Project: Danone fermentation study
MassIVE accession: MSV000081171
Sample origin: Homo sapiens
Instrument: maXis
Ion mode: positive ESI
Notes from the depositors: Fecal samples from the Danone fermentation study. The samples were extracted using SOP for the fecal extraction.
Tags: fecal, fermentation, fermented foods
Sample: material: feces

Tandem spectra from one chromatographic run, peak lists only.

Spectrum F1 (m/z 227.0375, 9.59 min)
91.0114 999
159.0233 404
144.1593 35
92.0153 34
227.0359 34
160.0301 33

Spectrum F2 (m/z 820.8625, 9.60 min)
820.8628 999
227.0354 174
798.3501 84
818.3884 65
817.8538 58
797.8438 50
159.0227 48
816.8662 47
818.8879 39
99.1182 38
806.0523 38
485.4874 35
786.8151 35
765.1674 33
529.5361 30
783.1877 28
819.0746 28
244.0363 26
699.7392 26
532.5212 25
768.8214 24
817.1801 24
337.2270 24
217.0053 22
786.3065 22
701.7349 22
817.9356 22
516.0996 21
800.3549 21
295.2938 20
176.0186 20
807.5167 19
817.3835 19

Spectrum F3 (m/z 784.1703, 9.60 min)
784.1703 999
227.0369 84
781.8348 82
765.4828 58
764.4874 56
764.8159 55
782.1712 55
782.5223 53
765.7997 44
781.5101 44
782.4865 35
763.8109 28
525.5430 27
331.3502 25
563.5694 25
390.4052 22
750.3294 22
734.9358 21
781.1236 21
584.6255 20
764.8668 20
569.0880 20
782.3551 20
106.9930 19

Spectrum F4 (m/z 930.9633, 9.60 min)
930.9734 999
908.4661 101
227.0337 101
621.6534 91
929.0057 83
679.7175 82
795.8467 80
447.4601 76
563.5923 70
505.5267 58
117.1347 55
737.7808 54
389.3988 48
901.9366 47
928.5012 47
738.7839 42
564.5949 39
854.9217 39
853.9022 36
911.9695 36
680.7300 36
796.8515 35
81.0642 34
87.0776 34
907.9730 34
213.1916 33
625.1124 32
619.6340 31
928.9158 31
175.1997 30

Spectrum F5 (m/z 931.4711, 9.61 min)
931.4759 999
929.5175 238
929.0004 64
227.0387 63
737.7795 62
447.4645 62
563.5889 52
908.4609 50
928.5051 49
795.8470 35
907.9692 35
679.7211 33
331.3474 31
175.1990 30
853.9042 30
920.9984 29
87.0773 28
921.5106 27
738.7818 27
621.6501 24
929.9237 24
680.7289 24
929.4400 23
389.3987 22
908.9383 21
901.9465 20
908.9778 20
117.1378 20
313.3125 18
925.2884 18
503.5086 18
879.4374 18

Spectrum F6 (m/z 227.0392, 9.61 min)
91.0115 999
159.0246 525

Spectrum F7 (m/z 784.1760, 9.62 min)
784.1734 999
227.0365 89
764.4854 84
781.5123 69
780.8126 55
764.8208 53
782.1574 45
782.4994 44
782.6125 38
782.1943 37
781.7951 36
389.4068 34
781.8368 32
762.7936 31
623.3412 30
699.2319 29
87.0781 28
780.3246 26
765.1393 26
781.8936 26
629.0029 24
325.1534 23
117.1365 22
313.8112 22
679.7214 22
754.7343 22
217.0101 22
343.0477 22
445.4445 22
738.7849 22

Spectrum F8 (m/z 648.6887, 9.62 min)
629.0027 999
337.2328 997
648.6890 944
629.3383 676
629.6721 447
630.0048 231
338.2360 131
646.6519 113
630.3445 79
628.2794 69
628.6566 53
185.9640 51
233.2627 48
227.0425 46
117.1325 45
244.2589 45
628.3399 43
647.1730 43
383.7998 39
588.2303 39
628.7725 39
329.3828 38
503.5209 38
519.8336 38
588.6245 38

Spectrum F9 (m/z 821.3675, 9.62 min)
821.3665 999
227.0375 163
764.4896 101
798.8784 70
818.8824 52
206.2142 52
768.7949 46
244.0314 43
797.8507 40
765.1491 40
818.4166 40
819.3852 39
264.2916 36
629.0004 36
159.0225 33
776.8196 33
785.8049 33
799.3597 33
755.0067 31
453.1964 30
228.0371 30
818.9913 30
218.9987 29
726.1290 29
786.8088 29
217.0057 28
331.8354 27
516.1070 27
629.3547 27
587.8091 27
763.5555 26
355.3699 25
448.0789 25
595.5287 25
101.0948 24
515.1239 24

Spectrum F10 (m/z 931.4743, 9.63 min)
931.4784 999
929.5231 120
928.4944 88
908.4688 86
929.0005 66
907.9700 60
227.0378 45
909.4597 29
313.3169 27
908.9699 26
901.9465 24
87.0758 24
795.8531 23
879.4434 23
680.7098 23
853.9093 21
159.0263 20
879.9429 20
929.9045 19
737.7892 19
929.9442 19
363.0635 19
233.2674 18
679.7123 18
563.5919 18
505.5287 17
621.6637 15
503.5060 13
927.9718 13
928.9274 13
902.9465 13
255.2503 13
302.8315 11

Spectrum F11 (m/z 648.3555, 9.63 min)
648.3576 999
629.3349 429
629.0036 425
337.2307 369
629.6657 223
630.0118 91
227.0376 79
646.6888 51
338.2388 37
380.0666 37
629.6130 34
630.3266 32
629.1064 30
81.0633 28
628.3229 27
597.6950 25
215.2286 25
526.3574 25
641.0243 25
646.3698 25
341.9713 23
630.0826 23
352.9744 22

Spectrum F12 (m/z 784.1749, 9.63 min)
784.1704 999
227.0384 99
782.1831 63
764.8204 58
782.5129 56
764.4878 51
781.5022 48
87.0783 31
229.2282 29
763.8019 25
765.8043 25
781.8311 25
389.3986 24
273.2950 23
431.0757 23
641.6846 23
763.2965 22
782.3173 22
591.5967 21
780.8309 21
217.0046 21

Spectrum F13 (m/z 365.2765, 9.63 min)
365.2762 999
227.0377 131
159.0233 109
91.0125 99
228.0410 15
363.3809 13
209.1496 10
231.1560 8
326.3248 8
161.0104 7
229.0867 7
109.0278 7
258.7871 7
312.8498 7
182.9617 7
358.3330 7
161.0816 6
86.0289 6
185.9576 6
160.0236 5

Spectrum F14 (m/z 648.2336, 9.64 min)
648.2323 999
337.1686 269
629.2153 243
628.8766 173
629.5541 105
646.5552 70
117.1130 37
338.1713 35
629.8826 27
226.9980 26
628.2028 25
305.9321 23
267.2282 23
185.1544 20
285.9139 19
628.5251 18
646.2573 18
99.0985 17
430.9934 17
438.8783 16
325.2804 16
389.3438 14
379.9920 14

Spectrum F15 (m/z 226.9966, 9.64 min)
90.9941 999
158.9946 234

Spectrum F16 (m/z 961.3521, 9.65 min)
961.3559 999
931.8126 336
932.3217 290
959.8427 282
930.7970 272
931.2985 262
932.8265 136
226.9941 114
933.3275 82
958.8660 77
957.7977 41
873.2390 38
958.5108 35
362.9905 34
337.1726 34
959.3932 34
939.5106 31
908.2837 26
927.4490 25
957.3500 25
252.9214 23
932.8878 23
215.2125 23
679.6034 22
762.7917 22
158.9924 21
958.1933 21
175.1694 21
320.2556 21
354.0016 21
412.3608 21
932.7639 21
959.2029 21
933.8257 20
958.3713 20
866.9162 20

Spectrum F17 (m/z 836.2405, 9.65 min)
836.2361 999
226.9934 596
362.9953 265
158.9908 161
784.0269 139
566.9988 121
833.7517 112
430.9940 101
783.6647 100
498.9923 99
784.3598 99
833.2454 88
294.9963 75
771.0132 66
447.3875 64
703.0112 53
117.1178 52
145.1140 49
834.6391 49
765.6631 48
523.1481 47
784.2883 47
530.9316 46
313.2682 45
365.1988 45
496.4044 45
832.7139 44
200.9898 42
531.5913 42
294.2755 41
412.3606 41
316.7483 40
628.2132 40
783.3298 40
90.9934 39
700.6174 39

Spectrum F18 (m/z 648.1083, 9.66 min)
648.1086 999
337.1057 155
628.7640 89
629.0991 78
629.4359 55
646.4307 33
226.9520 29
338.1111 20
629.7747 17
628.0742 16
158.9653 15
247.8274 15
505.3416 13
645.7498 12
186.1245 11
466.3133 10
243.9409 10
117.0903 10
389.2491 10
496.3333 10
448.3098 10
267.1824 9
563.3730 9
628.4114 9
645.4169 9
387.2290 9
630.1077 9

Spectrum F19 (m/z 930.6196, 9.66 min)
930.6210 999
907.6155 88
908.1203 78
928.1457 63
928.6460 61
908.6157 38
226.9491 33
87.0429 21
186.1265 18
909.1224 17
737.5140 16
621.4154 15
884.6193 14
878.5981 14
341.1924 13
856.0963 13
197.1135 12
879.1157 12
90.9769 11
619.3943 10
924.2925 10
591.3739 10
216.9170 10
795.5455 10
902.1118 10
908.3298 9
447.2960 9
389.2541 9
503.3120 9
564.3865 8
626.8391 8
81.0308 8

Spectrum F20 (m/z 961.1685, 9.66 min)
961.1694 999
959.6535 237
931.6345 184
932.1421 168
931.1274 141
930.6177 130
226.9513 71
932.6610 52
958.1821 46
337.1073 40
959.1942 35
933.1443 29
563.3744 28
216.9222 24
958.6855 23
362.9316 21
795.5475 20
907.6233 20
957.3271 18
957.6781 18
352.8963 16
908.1150 16
430.9158 15
679.4631 13
911.6011 13
200.9523 12
838.8590 12
484.9803 12
619.3641 12
621.4399 12
427.3864 11
938.5620 11
218.9227 11
938.2955 11
932.2852 11
958.7844 11

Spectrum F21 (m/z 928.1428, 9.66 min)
908.1177 999
907.6157 932
928.1478 610
908.6237 508
226.9526 406
87.0440 320
908.0573 200
909.1100 179
924.6390 177
737.5046 171
909.6271 169
158.9659 159
909.0662 157
908.9435 116
650.4553 114
879.1187 114
90.9777 110
313.1943 110
925.6709 110
679.4746 108
924.1125 96
563.3691 94
587.5350 94
420.9225 90
795.5334 88
374.9666 86
417.2449 86
447.2793 86
878.2809 86
218.9174 84
145.0835 82
601.5259 82

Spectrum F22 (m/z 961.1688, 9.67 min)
961.1682 999
959.6633 271
931.6339 79
930.6174 79
958.1928 74
931.1245 72
932.1494 69
958.7022 46
226.9522 46
959.1822 32
932.6420 22
216.9217 18
931.0558 14
959.0355 14
679.4595 12
957.2030 11
907.6084 11
933.1441 10
99.0801 10
337.0978 10
505.3373 10
158.9641 10
908.1173 10
737.4777 9
938.9858 9
931.5303 9
930.4503 9
556.8657 8
957.1679 8
621.4072 8
922.6826 8
959.5164 8
795.5462 8

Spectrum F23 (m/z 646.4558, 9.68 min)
337.1039 999
247.8313 385
305.8730 374
628.7583 301
447.2886 285
267.1758 268
233.1747 240
389.2620 232
429.2895 218
438.2861 215
448.2882 204
644.6450 195
619.4241 184
175.1192 176
628.4189 176
226.9416 173
281.1837 167
117.0856 162
589.8202 159

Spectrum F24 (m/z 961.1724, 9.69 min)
961.1714 999
959.6592 192
930.6185 59
958.6878 49
931.1248 44
931.6299 41
958.1987 29
226.9515 28
932.1381 23
957.6740 16
959.2171 14
931.7018 11
621.4112 10
957.3270 10
795.5355 10
158.9640 10
957.9697 9
737.5075 9
932.6528 8
624.8486 8
738.5153 7
933.1616 7
622.4271 7
911.6306 7
503.3296 6
950.1570 6
957.1860 6
677.4579 6
931.9950 6
175.1331 6

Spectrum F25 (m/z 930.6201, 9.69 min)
930.6225 999
907.6029 95
928.1482 82
908.1208 73
908.6334 63
928.6452 58
226.9547 55
87.0428 50
909.1216 21
878.6036 17
184.8865 16
420.8805 15
362.9305 14
352.9000 13
795.5261 13
850.5802 13
893.6252 12
591.3649 12
885.1019 11
316.2056 11
926.6381 10
879.5851 10
923.2170 10
158.9659 9
252.8747 9
879.1002 9
624.8542 9
844.5746 9

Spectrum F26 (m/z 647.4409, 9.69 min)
647.4397 999
337.1046 220
389.2531 69
628.7599 54
505.3327 54
621.4212 40
628.0753 40
175.1396 37
267.1731 35
629.4242 32
487.3260 32
276.9411 31
184.8892 30
338.1108 29
629.0967 29
331.2281 29
158.9637 28
313.2006 28
305.8706 27

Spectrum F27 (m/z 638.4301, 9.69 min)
638.4271 999
226.9531 300
430.9115 245
362.9283 124
158.9642 118
248.1695 100
90.9772 86
325.2025 84
342.2158 83
117.0889 76
338.1104 74
87.0431 72
247.8025 71
345.2291 71
337.1030 69
505.3444 69
351.2172 67
185.1155 65
229.1493 60
409.7703 60
438.2890 60
447.2979 59
612.9109 57
288.0158 56
329.1954 56
554.3649 55
619.3970 52
487.3109 50
331.2074 49
175.1206 48
636.4411 48
359.2171 47

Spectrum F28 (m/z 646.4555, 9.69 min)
305.8722 999
337.1028 788
505.3367 749
267.1783 739
447.2935 725
302.2081 651
380.2499 622
186.1262 607
621.4226 602
389.2526 598
563.3771 593
331.2153 573
643.2188 446
115.0758 431
184.8873 372
622.4235 353
409.2709 338
159.1361 323
226.9529 318
351.2242 309

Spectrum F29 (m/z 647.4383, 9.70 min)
647.4366 999
337.1042 209
621.4257 65
267.1777 55
226.9545 53
563.3787 49
628.7601 45
447.2961 43
81.0309 41
244.1690 40
247.8308 38
389.2523 38
438.2896 38
215.1424 34
409.2669 34
302.2035 32
117.0898 32
273.1945 27
467.3082 25
503.3247 25
409.7654 25

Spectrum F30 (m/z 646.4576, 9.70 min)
337.1042 999
186.1274 746
302.2092 712
621.4168 659
506.3321 559
267.1775 535
380.2496 526
117.0933 521
101.0950 483
447.2868 478
157.1023 473
273.1806 473
305.8741 454
389.2479 454
233.1766 440
467.3028 425
158.9625 416
505.3360 406
438.2909 401
563.3763 401
175.1347 368

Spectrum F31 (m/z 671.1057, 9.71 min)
648.4429 999
648.1090 907
648.7795 661
649.1144 448
669.4298 373
647.7684 242
226.9510 97
647.4302 73
667.4464 71
649.4478 70
158.9649 51
362.9300 51
668.7710 43
662.0356 42
90.9771 41
298.9749 41
531.3562 40
430.9180 39
648.7175 39
271.1453 38
668.1024 38
669.2689 38
669.3504 37
325.2311 36
447.3112 36
667.8049 35
648.2963 34
505.3372 34
582.5881 34
668.9758 32
162.0182 31
619.5505 31
648.5074 31
667.1124 31
389.2523 30

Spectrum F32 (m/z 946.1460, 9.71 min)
946.1509 999
923.1469 114
922.6396 108
944.6441 78
244.1643 74
226.9506 66
273.1885 56
737.5091 55
923.6355 55
943.6757 44
563.3668 41
679.4680 39
273.1692 38
336.9209 38
117.0904 35
430.9206 34
943.1647 32
873.6206 31
337.1085 31
943.5810 31
852.5749 30
795.5224 29
504.3301 28
622.4311 28
255.1563 26
389.2564 26
402.8761 26
661.4483 25
162.9964 25
380.2643 25
101.0919 23
99.0779 23
235.1552 22
777.5134 22
911.6400 22
944.5128 22

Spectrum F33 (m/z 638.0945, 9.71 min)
638.0928 999
226.9522 439
362.9247 180
247.8349 154
409.2670 128
81.0314 112
337.1013 93
158.9657 91
215.1453 87
117.0920 85
430.9193 83
389.2513 68
438.2881 66
438.7932 66
467.3119 66
467.8154 63
447.2924 63
554.8801 61
623.0889 55
118.0938 53
282.7040 53
197.1170 49
554.3638 49
157.0992 48
371.2400 45
359.2421 40
563.3941 40
635.3984 40
186.1217 39
305.8751 39
326.1980 39
265.9583 38
370.2416 38
621.4237 38

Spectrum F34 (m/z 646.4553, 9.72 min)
337.1020 999
247.8320 975
447.2927 864
273.1883 698
117.0929 642
99.0802 510
305.8697 489
389.2484 476
467.3062 470
563.3788 464
215.1517 437
186.1272 403
438.2899 393
445.2805 375
325.2157 363
505.3272 360
206.1386 344

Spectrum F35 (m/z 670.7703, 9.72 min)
648.1067 999
648.4406 795
648.7781 685
649.1125 374
647.7760 143
647.4406 134
226.9525 100
649.4518 66
667.4387 57
648.3558 47
158.9640 45
362.9243 38
648.6040 38
648.5563 38
667.7701 34
99.0788 32
646.4380 31

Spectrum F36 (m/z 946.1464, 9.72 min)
946.1436 999
226.9514 214
944.6295 117
922.6390 108
563.3699 97
923.6221 86
215.1411 83
302.1975 75
795.5306 68
737.4999 66
943.6640 62
233.1713 60
336.9205 54
923.1231 53
796.5381 51
679.4613 47
943.1753 45
99.0799 44
331.7450 44
117.0912 41
503.3092 40
911.6393 40
944.1705 40
507.6757 39
919.6300 39
101.0985 38
912.6273 37
216.9186 35
331.2172 35
335.0891 35
853.5616 34
447.2893 33
943.1316 33
389.2422 32
487.3208 31
186.1274 31

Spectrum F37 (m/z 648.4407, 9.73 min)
648.4409 999
337.1028 24
267.1790 11
646.7842 10
646.4557 9
447.2922 8
81.0320 7
99.0800 7
215.1457 7
409.2621 7
247.8293 6
286.8593 6
621.4146 6
117.0909 6
505.3307 6
467.3072 6
622.4269 5
563.3778 5

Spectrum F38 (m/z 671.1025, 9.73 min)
648.4412 999
648.1078 840
648.7734 653
649.1122 345
669.4300 224
649.4512 136
647.7615 108
647.4356 92
226.9486 70
90.9767 45
667.7800 34

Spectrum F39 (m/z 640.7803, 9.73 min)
638.0909 999
638.7581 774
638.4256 698
639.0955 317
247.8303 170
267.1741 160
409.2669 160
389.2507 145
117.0916 122
325.2018 122
438.7807 105
408.2552 103
380.2479 101
467.3166 99
248.1619 98
157.1212 94
563.3736 92
438.2913 92
255.1523 82
305.8678 82
623.4230 82
447.2918 78
351.2251 77
331.2162 76
215.1501 75
496.8333 73
505.3328 71
637.4216 67
619.3918 63
273.1852 62
371.2407 61
380.7534 60
437.2777 60
496.3227 59
525.3597 59
313.1985 57

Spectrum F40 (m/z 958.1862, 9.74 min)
958.1785 999
226.9500 516
679.4512 502
505.3293 486
795.5477 428
621.4081 420
737.5042 407
953.6378 270
447.2946 262
563.3804 237
273.1635 221
389.2504 218
955.6142 213
953.2594 202
738.4926 172
200.9522 156
503.3169 153
233.1767 150
735.4922 147
445.2775 142
793.5240 139
622.4142 136
681.4803 134
854.6039 134
956.6216 134
